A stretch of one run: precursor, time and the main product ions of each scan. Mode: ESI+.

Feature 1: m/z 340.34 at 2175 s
m/e	Height
323.3545	100
305.3290	47
322.3940	11
304.3341	7
296.3591	5
242.2461	4
303.3557	4
284.3174	3
270.3042	3
256.3096	3
213.2540	3
241.2511	3
228.2354	3
111.1250	2
185.2023	2
150.1571	2
199.1963	2
283.3036	2
214.2416	2
112.1364	1
125.1469	1
136.1233	1

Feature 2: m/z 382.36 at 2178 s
m/e	Height
323.3293	100
354.3714	44
282.3143	29
284.3298	28
364.3556	19
322.3450	18
312.3245	10
340.3559	9
114.0907	5
352.3563	4
324.3261	4
308.3293	3
270.3149	3
97.1003	3
298.3090	3
99.0433	3
123.1162	3
111.1161	2
109.1004	2
98.0953	2
116.1067	2
337.3465	1

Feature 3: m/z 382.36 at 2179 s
m/e	Height
354.3659	100
364.3302	71
323.3117	31
284.3007	29
324.3163	16
282.3169	15
365.3330	13
327.1755	10
322.2688	10
337.4025	7
298.3372	6
336.3663	5
312.3707	5
270.3110	5
98.0550	3
268.3107	3
111.1513	2
88.1232	1
296.3204	1
97.1329	1
114.0998	1
125.1674	1

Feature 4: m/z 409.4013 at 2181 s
m/e	Height
109.1004	100
123.1162	86
111.1162	58
97.1004	58
151.1474	58
95.0848	51
137.1317	43
165.1627	28
125.1318	24
121.1004	16
149.1316	15
191.1784	15
163.1471	14
99.0796	11
141.1269	11
179.1778	11
127.1111	10
135.1164	10
177.1626	9
193.1935	8
391.3953	8
183.1743	7

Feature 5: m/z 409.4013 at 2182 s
m/e	Height
391.3729	100
151.1481	17
373.4077	16
123.1091	14
193.1911	12
109.0986	12
165.1767	12
137.1722	8
125.1465	8
111.1381	7
392.3485	7
207.2367	7
349.3078	7
95.1151	7
179.2068	6
233.2452	5
191.1446	5
275.2457	4
225.2582	4
351.4092	4
139.1599	4
353.3879	3

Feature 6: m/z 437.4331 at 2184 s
m/e	Height
109.1006	100
123.1163	69
151.1474	64
97.1005	64
111.1162	62
137.1319	47
95.0849	41
125.1318	27
165.1631	20
191.1786	18
127.1112	17
149.1316	15
193.1941	10
179.1785	9
419.3855	8
135.1164	8
139.1473	6
163.1469	6
121.1004	6
177.1628	6
233.2256	5
154.1218	5

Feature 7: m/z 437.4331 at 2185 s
m/e	Height
419.3934	100
151.1476	61
109.0590	47
123.0953	41
193.2063	39
125.1147	29
165.1887	29
392.2683	27
137.1297	23
420.3141	21
95.1154	20
111.1066	20
139.0979	19
97.0776	18
179.1579	18
275.2907	16
391.3404	16
191.1703	16
153.1828	12
393.4065	11
377.4286	11
235.2467	10

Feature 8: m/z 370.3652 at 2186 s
m/e	Height
352.3921	100
314.3356	32
335.3501	15
353.4217	13
342.3134	6
325.3603	6
167.1166	3
123.1532	3
314.9963	2
355.0878	2
118.0284	1
311.3372	1
270.2372	1

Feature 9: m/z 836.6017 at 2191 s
m/e	Height
227.1799	100
651.5751	38
819.6234	21
487.3137	4
255.3008	3
818.5878	2
199.1537	2
749.6567	2
531.3680	2
283.3321	1
359.2394	1
777.5583	1

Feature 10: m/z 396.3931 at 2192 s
m/e	Height
378.3725	100
354.3979	57
368.4334	25
360.4470	22
379.3946	18
270.2688	16
327.3164	10
338.3808	10
298.2986	9
350.4277	7
284.2201	7
268.3038	6
364.4219	5
123.1406	5
154.1225	5
125.1474	5
351.4367	5
310.3526	4
309.2465	4
335.8821	4
137.1465	4
352.4071	4

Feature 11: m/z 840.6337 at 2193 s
m/e	Height
227.1815	100
655.6016	24
823.6197	5
359.2072	4
271.2162	3
822.5225	3
255.2377	2
283.3201	2
654.7636	1
806.7398	1
199.2229	1

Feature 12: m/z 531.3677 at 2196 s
m/e	Height
513.4905	100
475.2519	81
486.3082	27
471.5419	21
473.5585	19
457.4189	16
459.3214	12
514.3514	11
489.6860	8
496.5353	7
419.4388	6
495.4703	5
443.0628	5
418.5066	5
307.3022	4
219.1200	4
467.6816	3
308.2459	3
487.3185	3
239.2196	3
151.1942	3
522.4281	3

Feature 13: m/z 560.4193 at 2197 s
m/e	Height
473.3299	100
542.4715	68
543.3303	62
515.2654	46
525.4231	18
504.5310	18
541.3865	14
476.3615	13
502.6877	11
499.3592	10
518.4529	10
387.2953	10
551.6970	9
475.5485	9
420.3928	8
516.3511	6
513.5277	6
419.4054	6
524.4151	6
429.2473	6
406.3965	5
442.3183	5

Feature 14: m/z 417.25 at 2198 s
m/e	Height
361.1909	100
417.2535	16
305.1285	16

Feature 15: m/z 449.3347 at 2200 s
m/e	Height
431.4112	100
419.4934	16
432.3936	11
123.1537	9
413.4948	9
268.3208	8
403.4174	7
393.3879	6
389.3962	6
109.1332	6
371.1485	5
181.2345	5
179.1783	5
407.4585	5
375.4091	4
405.4296	4
323.3565	4
404.4789	3
207.1038	3
307.3400	3
289.3360	3
221.1944	3

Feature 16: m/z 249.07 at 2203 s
m/e	Height
231.2364	100
193.1629	29
203.2121	27
151.1214	21
123.0990	20
149.1010	18
132.1001	18
221.2341	16
137.1267	14
109.1120	12
207.2271	11
189.1177	10
179.1663	9
187.1918	8
230.1009	7
191.0996	7
163.0739	6
121.0270	6
172.9722	5
127.0994	5
232.1389	5
158.1666	4

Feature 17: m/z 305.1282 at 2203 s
m/e	Height
249.0665	100
305.1287	64

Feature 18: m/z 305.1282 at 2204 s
m/e	Height
249.0501	100
287.2576	4
250.1520	2
149.1766	1
123.1388	1

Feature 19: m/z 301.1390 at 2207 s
m/e	Height
301.1397	100
272.2570	37
282.3141	30
273.2617	14
240.2306	14
283.3159	6
198.8452	4
145.9058	4
116.8465	4
189.1605	4
211.1939	4
245.1687	4
170.7873	3
129.0771	3
102.8547	3

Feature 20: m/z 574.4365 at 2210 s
m/e	Height
556.4957	100
227.2523	84
255.2246	67
557.4232	41
565.6904	38
529.4499	30
516.4930	26
228.1737	25
555.5096	22
515.4081	19
518.4835	19
542.5220	17
539.3286	17
473.3109	16
519.3643	11
308.2528	10
427.4006	10
513.4125	9
355.2983	9
517.6510	9
264.1111	8
455.4457	8

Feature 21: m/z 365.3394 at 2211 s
m/e	Height
113.0591	100
109.1005	88
123.1162	86
137.1319	71
365.3395	70
151.1474	69
95.0848	52
155.1059	45
137.0954	42
97.1005	36
347.3292	34
123.0799	33
151.1110	33
127.0747	30
165.1630	28
111.1163	27
179.1421	27
141.0905	27
165.1266	26
169.1213	23
193.1942	21
197.1530	19

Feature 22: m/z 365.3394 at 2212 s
m/e	Height
347.3145	100
319.3403	29
281.2263	26
267.2006	20
239.2612	19
225.1537	19
253.1914	18
309.2921	16
211.1536	16
295.2412	15
197.1695	15
183.0912	12
291.2578	10
169.0986	10
365.3372	10
165.1488	10
151.1784	10
329.4037	9
221.2174	9
207.1735	9
235.2430	9
123.1606	8

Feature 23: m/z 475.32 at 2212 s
m/e	Height
419.2599	100
363.1973	98
362.1945	68
475.3228	31
418.2570	29
361.1913	12
109.1006	6
123.1163	5
306.1335	4
137.1315	4
151.1478	4
95.0850	4
149.0595	3
111.1163	3
125.0946	3
97.1008	3
417.2534	2
307.1359	2
97.0640	2
107.0848	2
191.1794	2
125.1315	2

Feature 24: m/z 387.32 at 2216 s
m/e	Height
201.1222	100
370.3200	81
369.3651	30
219.1634	12
173.1532	8
331.3005	6
352.3172	4
202.1899	4
203.2210	3
135.0686	2
247.2402	2
205.2518	2
243.2555	2
324.3782	2
313.3279	2
303.3254	2
137.0380	2
255.1559	2
111.1012	2
215.2233	2
261.1712	1
174.0295	1

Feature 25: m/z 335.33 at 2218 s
m/e	Height
317.3295	100
167.1497	41
191.1486	35
123.1402	19
125.1188	12
149.1010	11
111.1408	10
233.2938	10
109.1027	10
151.1105	7
163.1650	6
135.1396	6
205.2609	6
121.0948	5
193.2152	5
318.2202	5
261.2726	5
221.2743	4
153.1949	4
251.3167	4
299.2081	4
195.1925	3

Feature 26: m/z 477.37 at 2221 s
m/e	Height
459.4593	100
421.3546	21
460.4702	17
441.4197	10
420.3433	9
151.1958	8
458.7325	7
419.3345	6
109.1167	4
123.0312	4
193.2296	4
365.2515	3
335.3635	3
353.3057	3
433.4514	3
468.9550	3
279.2560	3
293.2514	2
209.9527	2
277.3145	2
333.3034	2
179.1611	2

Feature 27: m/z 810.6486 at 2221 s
m/e	Height
207.9973	100
184.0727	65
603.5316	25
625.5139	25
120.9656	12
312.3262	9
339.2862	5
227.2016	4
723.4883	3
110.0202	3
265.2503	3
516.3544	3
441.2368	2
409.2364	2
553.7731	2
283.6998	2
275.8098	2
548.5884	2
96.0417	2
140.0753	2
328.8461	2
95.0842	2

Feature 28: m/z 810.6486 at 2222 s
m/e	Height
473.2658	100
625.5368	43
417.2315	14
208.0156	8
499.3713	8
723.5505	6
793.6093	6
603.6421	5
312.3700	5
712.5782	5
473.9462	4
361.2063	4
792.5701	3
184.0391	3
751.6458	3
338.3716	2
626.5474	2
724.6955	2
775.6191	1
713.5997	1
722.6540	1
750.7132	1

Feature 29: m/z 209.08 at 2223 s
m/e	Height
191.0938	100
149.0206	88
167.0666	58
151.1830	8
135.1463	4
189.8179	4
163.2094	3
123.1208	3
152.1813	2
153.1950	2
173.2043	2
133.1696	2
125.0579	1
83.0820	1
68.9354	1

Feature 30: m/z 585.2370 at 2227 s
m/e	Height
568.1561	100
211.1713	22
339.9744	11
566.9193	6
529.3448	4
475.3505	3
442.4489	3
569.0256	1
441.3293	1
419.3433	1
565.9601	1

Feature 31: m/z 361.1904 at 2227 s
m/e	Height
361.1911	100
305.1287	85
249.0665	22
175.1113	2

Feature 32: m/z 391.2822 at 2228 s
m/e	Height
148.9937	100
279.1250	89
113.0962	31
166.9910	20
261.0398	16
373.3008	15
71.0880	11
333.4092	2
335.2368	2
233.2870	2
374.2829	1
137.1590	1
289.3047	1
307.3181	1
191.2014	1

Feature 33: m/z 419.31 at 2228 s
m/e	Height
275.1147	100
127.1126	73
293.1775	29
363.2464	23
261.1501	23
289.0645	20
149.0244	15
141.1154	13
401.4209	12
113.1266	11
71.1033	10
307.1740	7
362.1919	6
99.1080	5
279.2542	3
361.2599	3
167.0192	3
402.3886	2
373.3638	2
265.2777	1
179.1212	1
292.0437	1

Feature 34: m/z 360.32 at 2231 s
m/e	Height
360.3223	100
305.1287	17
249.0659	3
356.1319	1
161.0323	1
277.7296	1
244.2685	1

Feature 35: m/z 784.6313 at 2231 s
m/e	Height
361.1907	100
184.0726	92
417.2538	90
207.9972	79
473.3152	23
312.3246	21
577.5168	20
599.4977	10
120.9651	10
305.1301	5
309.2774	3
469.3779	3
782.9847	3
368.8482	2
190.9716	2
219.7904	2
343.7231	2
519.1646	2

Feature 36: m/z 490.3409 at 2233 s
m/e	Height
378.1893	100
377.1862	39
434.2518	26
322.1266	15
321.1232	13
109.1007	5
433.2508	4
336.3616	3
99.0435	3
189.9253	3
354.8712	3
407.6976	2
336.7567	2
123.0798	2
102.9738	2

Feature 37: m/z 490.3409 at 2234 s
m/e	Height
434.2720	100
433.3959	21
472.4175	17
473.3693	14
378.2913	8
377.2602	4
432.5066	4
455.4241	3
445.3347	2
454.4633	2
471.4149	2
227.1229	2
364.2084	1
229.2075	1
458.5400	1
360.3179	1
123.0717	1
419.3667	1
205.2360	1
448.2307	1
446.5400	1

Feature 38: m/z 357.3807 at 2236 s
m/e	Height
339.4205	100
301.1502	71
340.2792	39
329.4029	32
203.1584	28
283.3196	19
313.2908	19
231.2547	17
209.0713	14
257.0742	14
217.2766	13
301.8609	13
315.1589	13
195.1861	12
284.2458	11
338.7657	11
322.2883	10
271.1099	10
269.3060	9
273.2005	9
164.9573	9
296.3475	8

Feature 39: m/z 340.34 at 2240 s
m/e	Height
323.3674	100
305.3443	45
303.3523	4
284.3179	4
228.2339	2
255.3005	2
241.2858	2
227.2431	2
150.1645	2
296.3647	2
185.2358	2
136.1403	2
214.2563	1
164.1627	1
283.3218	1
111.1272	1
129.1591	1
83.0866	1
109.1352	1
135.0920	1
143.1703	1
123.1392	1

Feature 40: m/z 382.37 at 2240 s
m/e	Height
382.3685	100
323.3294	60
354.3717	34
364.3562	20
284.3301	20
340.3561	7
310.3082	4
298.3095	3
114.0906	3
99.0432	2
109.1006	2
282.3141	2
111.1163	2
97.1006	2
322.3444	2
352.3575	2
98.0956	2
308.3316	2
95.0848	2
336.3551	2
270.3153	1
324.3252	1

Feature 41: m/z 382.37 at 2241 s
m/e	Height
354.3543	100
364.3492	67
323.3447	26
284.3095	23
310.3323	16
340.3479	16
365.3115	11
337.3087	7
270.1514	5
268.3357	5
325.3695	4
352.3184	4
322.3321	4
308.3799	4
346.3270	3
98.1128	3
282.3381	3
324.2410	3
327.2350	2
355.3436	2
326.3819	2
254.3137	2

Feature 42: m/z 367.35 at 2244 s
m/e	Height
349.4070	100
331.3616	24
311.3091	14
283.2577	8
109.1099	8
255.2280	7
137.1473	7
149.1616	6
227.2778	6
321.3425	6
241.3044	5
125.1512	5
167.1813	5
309.3212	5
165.2098	5
111.1098	5
213.2352	5
297.3571	4
179.1315	4
293.2764	4
181.1971	4
233.2762	4

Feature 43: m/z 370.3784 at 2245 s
m/e	Height
352.3559	100
325.3280	27
324.3242	10
340.3564	10
164.1065	8
314.1850	7
310.3465	7
296.3300	6
284.3287	5
310.3078	5
314.3348	5
95.0850	4
97.1002	4
270.3149	4
282.3116	3
123.1162	3
329.9214	3
355.2258	3
106.0859	3
109.1004	3
309.2802	3
194.1729	2

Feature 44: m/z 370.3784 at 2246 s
m/e	Height
352.3772	100
353.2924	15
314.3773	10
296.3265	10
325.3764	8
342.4070	5
310.3499	4
328.3162	4
326.3507	3
340.3302	3
254.2976	2
339.4194	2
315.3669	2
317.3594	1
300.2661	1
355.0831	1
282.2826	1
113.1063	1
311.3265	1

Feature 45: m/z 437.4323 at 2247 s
m/e	Height
419.4302	100
151.1310	74
109.0623	63
401.4182	60
123.0755	59
193.1488	53
137.0959	45
165.1535	43
125.1118	41
179.1359	33
97.1095	30
95.0589	30
191.1750	26
392.3902	22
207.2288	20
275.2731	19
393.4574	18
420.3516	18
233.1655	17
381.3440	16
235.2299	15
391.3689	15

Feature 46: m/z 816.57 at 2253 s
m/e	Height
631.6330	100
798.6530	30
283.2720	16
227.1901	14
799.7431	11
311.3359	7
808.3430	7
630.8590	7
782.7571	7
184.0880	3
506.4412	3
675.6672	3
757.7845	2
255.0815	2
629.7188	2
708.2062	2
676.5586	2
760.6862	2
786.5157	2
781.9366	2
729.6157	1
764.8783	1

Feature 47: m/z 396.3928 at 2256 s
m/e	Height
378.4383	100
323.3835	35
379.4231	26
354.3638	24
336.3972	23
270.3303	12
282.3273	8
267.2537	7
324.3808	7
350.3830	7
351.3634	6
97.1096	5
309.2541	5
387.3650	5
341.2571	5
340.2928	5
338.3890	4
125.1479	4
137.1633	4
355.4195	4
130.1335	3
151.1713	3

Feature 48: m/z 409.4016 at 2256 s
m/e	Height
109.1005	100
123.1163	97
151.1475	61
95.0849	57
111.1162	56
137.1317	52
97.1005	49
125.1319	30
165.1633	23
191.1785	19
149.1319	18
391.3935	17
193.1940	15
163.1472	15
127.1113	13
121.1006	12
205.1949	12
352.3555	11
99.0798	11
177.1635	10
179.1784	10
107.0847	10

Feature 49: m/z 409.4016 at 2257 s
m/e	Height
391.3956	100
151.1285	17
373.3754	16
165.1956	11
123.0797	10
109.1121	9
193.1440	9
125.0983	9
392.3794	7
111.1506	7
137.1592	6
249.3028	6
97.0669	5
225.2861	5
95.0556	5
349.3761	4
365.4255	4
191.1828	4
179.0967	4
233.1638	4
352.3473	4
139.1565	4

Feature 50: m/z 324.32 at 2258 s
m/e	Height
279.1276	100
306.2034	35
307.2234	16
268.3309	14
254.3029	11
278.3330	11
240.2712	10
97.1072	9
282.2500	9
125.1477	8
226.2879	7
212.2324	7
296.3557	6
198.2381	6
123.1028	6
305.2699	5
242.2503	5
266.2982	4
184.1797	4
170.1781	3
211.1920	3
110.0463	3

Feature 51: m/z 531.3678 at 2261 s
m/e	Height
475.2602	100
513.5322	98
459.3857	21
523.0194	18
255.2750	17
473.4431	16
514.3531	15
471.4721	11
295.3106	11
496.4995	10
457.3127	9
309.3513	8
325.3820	8
419.4366	7
363.2779	7
267.1604	7
455.4987	7
264.2376	6
227.1869	6
149.0964	6
377.2971	6
215.1217	5

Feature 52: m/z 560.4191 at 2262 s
m/e	Height
473.3351	100
542.4799	71
543.3967	29
504.4087	27
541.5294	18
517.4769	18
515.3957	16
502.3671	13
499.4148	12
406.4663	10
461.1611	9
503.3462	8
497.2885	8
476.4107	8
551.9880	8
525.2985	8
420.2951	8
528.5317	8
442.3095	7
441.4015	6
523.5186	6
524.4116	5

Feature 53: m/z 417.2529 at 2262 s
m/e	Height
361.1911	100
305.1287	25
417.2538	11
249.0667	2

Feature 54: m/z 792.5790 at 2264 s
m/e	Height
227.1835	100
775.6776	29
607.6494	20
774.6958	7
487.4005	4
227.8380	3
606.6851	3
255.2142	3
605.6649	3
283.1895	2
199.1177	2

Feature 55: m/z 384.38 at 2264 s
m/e	Height
323.3292	100
384.3825	41
366.3714	16
298.3091	5
114.0545	4
146.0804	3
354.3710	3
324.3617	3
325.3356	2
97.1002	1
338.3763	1

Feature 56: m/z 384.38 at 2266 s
m/e	Height
323.3373	100
366.4062	51
367.4207	13
338.2750	6
146.0827	5
298.3400	5
356.3968	5
324.2953	3
354.3657	3
349.3617	2
337.3875	2
325.4043	2
342.2917	2
300.3204	1
328.2991	1
339.3217	1
353.3234	1
329.1971	1

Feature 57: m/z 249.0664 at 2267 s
m/e	Height
231.1068	100
179.1635	24
123.1252	22
132.1534	22
109.1127	22
193.2224	19
189.2453	19
203.2458	16
207.1743	15
149.0849	15
151.1968	14
191.1428	13
176.1224	11
187.1680	9
118.1177	8
81.0941	8
153.1868	8
135.1419	8
83.1067	7
147.0896	5
215.1674	4
161.1352	4

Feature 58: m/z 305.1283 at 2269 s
m/e	Height
249.0717	100
287.2563	3
151.1381	1

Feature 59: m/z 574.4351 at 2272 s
m/e	Height
556.3994	100
557.4040	85
518.4946	49
555.5392	48
516.4438	46
529.4083	41
427.4210	26
473.4367	25
539.3751	22
283.3464	19
515.3643	18
565.3765	18
542.5562	18
511.4268	14
293.2716	14
255.2516	14
517.4881	12
199.2568	11
566.0418	11
519.2864	11
308.2435	10
227.2262	9

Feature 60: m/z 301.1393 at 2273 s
m/e	Height
301.1395	100
240.2321	2
282.3142	1
245.0777	1
282.2790	1
126.9837	1
284.7818	1
227.8935	1
91.1000	1
190.8738	1

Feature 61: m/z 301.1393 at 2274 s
m/e	Height
283.2765	100
240.2640	63
245.1718	52
241.0468	28
255.2697	28
282.2364	24
199.1560	23
123.1094	17
189.1741	16
227.1609	16
217.1927	11
294.1034	10
195.1732	10
251.2441	10
273.1693	7
140.0798	7
171.1772	6
158.1988	6
266.0359	6
163.2133	5
224.2482	5
149.1658	4

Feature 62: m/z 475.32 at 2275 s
m/e	Height
363.1973	100
419.2599	97
362.1943	68
475.3230	32
418.2564	31
361.1908	11
306.1322	4
307.1338	3
109.1004	2
417.2513	2
123.1165	2
457.4313	1
118.1425	1
111.1163	1
280.8687	1
374.9397	1
356.1435	1
360.7177	1
200.8064	1
333.9677	1

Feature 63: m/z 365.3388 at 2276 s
m/e	Height
123.1163	100
109.1006	96
113.0590	87
137.1319	78
365.3380	72
151.1475	68
95.0848	65
155.1060	37
97.1005	35
123.0798	33
165.1631	33
137.0955	32
347.3297	31
111.1162	29
151.1110	28
179.1422	28
127.0748	26
141.0905	23
165.1266	21
179.1787	20
193.1577	19
183.1372	19

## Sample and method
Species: Homo sapiens
MS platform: LTQ Orbitrap Velos
This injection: treatment: mock infection; method: lipidomics, positive mode, HSS T3 column, LTQ Orbitrap Velos; material: primary human microvascular endothelial cells; time: 0 h; extract: MPLEx chloroform phase (lipids)
Study: Primary human microvascular endothelial cells lipidome response to an icMERS (GNPS)
Tags: omics, lipidomics, MERS-CoV
